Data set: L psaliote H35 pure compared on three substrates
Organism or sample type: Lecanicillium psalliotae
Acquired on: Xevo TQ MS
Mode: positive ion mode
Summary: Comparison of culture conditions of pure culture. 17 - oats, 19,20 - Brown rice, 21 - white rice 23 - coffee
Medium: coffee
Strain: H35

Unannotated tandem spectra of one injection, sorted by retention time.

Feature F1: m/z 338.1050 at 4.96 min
strong (>30%): 338.1048 322.1283 282.1037
medium (5-30%): 298.1077 235.1057 228.1031 321.1256 320.1218 309.1139 312.1226 307.1116 310.1095 281.0968 295.1389 285.1391 279.1144 280.1241 320.1583

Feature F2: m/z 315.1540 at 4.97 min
strong (>30%): 211.1430 298.1025 296.1649 297.1887 298.1452 227.1134 296.1310 207.1143 238.0861 271.1006 301.1276 272.1286 289.1366 233.0939 146.0990 208.1285 287.1077 218.0757

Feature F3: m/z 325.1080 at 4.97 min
strong (>30%): 325.1048
medium (5-30%): 283.1091 308.1263 283.1506 282.1132 296.1311 256.1030 266.1454 311.0818 283.0887 308.0969 297.1550 297.1166 296.1073 270.1067 264.1011 310.0942 307.1093

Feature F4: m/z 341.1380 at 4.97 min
strong (>30%): 325.1775 324.1143 324.1335
medium (5-30%): 312.1252 298.1085 326.1843 324.1629 327.1091 322.1072 325.1241 121.0739 323.1470 323.1279 299.1174 326.1433 256.0978 284.0953 326.1075

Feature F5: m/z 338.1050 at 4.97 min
strong (>30%): 338.1052
medium (5-30%): 320.1291 323.1319 321.1342 296.0901 310.1404 296.1252 319.1084 295.1237 256.1035 322.1026 294.1159 321.1153 282.1373 283.1012 295.1041 323.1033 297.1027

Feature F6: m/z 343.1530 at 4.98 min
strong (>30%): 325.1790 326.1816
medium (5-30%): 326.1328 316.1097 300.1172 329.1154 324.1171 312.1281 246.1041 325.1274 313.1336 301.1061 301.0913 195.1127 206.0853 316.1465 123.0789 325.1013

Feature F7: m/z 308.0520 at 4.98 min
strong (>30%): 264.1003 280.0947 281.1150 293.1101 293.0743
medium (5-30%): 218.0911 252.1034 294.1113 265.1101 280.0649 267.0777 291.0975 249.0755 201.1031

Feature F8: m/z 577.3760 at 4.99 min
strong (>30%): 545.3338
medium (5-30%): 546.3318 432.2469 533.2016 562.1880 464.2775 547.3322 560.2645 559.2379 418.2681 491.1418 548.2482 561.2358 466.1339 549.2832 518.1840 560.1745 476.1700

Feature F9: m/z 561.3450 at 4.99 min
strong (>30%): 448.2433 543.1819 545.2005 544.1986 297.1230 446.1421 417.1443 431.2102 547.2341 516.2461 544.2344 529.2090 543.2258 488.2285 498.1893 477.1625 381.1327 546.2117

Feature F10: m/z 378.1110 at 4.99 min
strong (>30%): 361.1439 362.1414 362.1074 359.1231 332.1412 318.1083 364.1504 350.1136 310.1093 333.1281 335.1015 361.1140 362.1786 338.1395 336.1555 363.1103 321.1113 362.0819

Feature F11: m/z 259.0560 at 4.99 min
strong (>30%): 243.1117 217.0862 259.0521 235.0807 216.0984 217.0683 230.1251 225.0925
medium (5-30%): 243.0777 232.0999 230.0848 240.0963 188.0724 242.1105 200.0938 233.1016 241.0957 220.0705

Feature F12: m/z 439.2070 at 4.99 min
strong (>30%): 246.1495 393.2181 420.1499 190.0859
medium (5-30%): 280.1318 423.1829 199.1258 306.1768 247.1484 424.1317 397.1736 138.0568 421.1546 333.1182 315.1054 422.1362 422.1795 422.2067
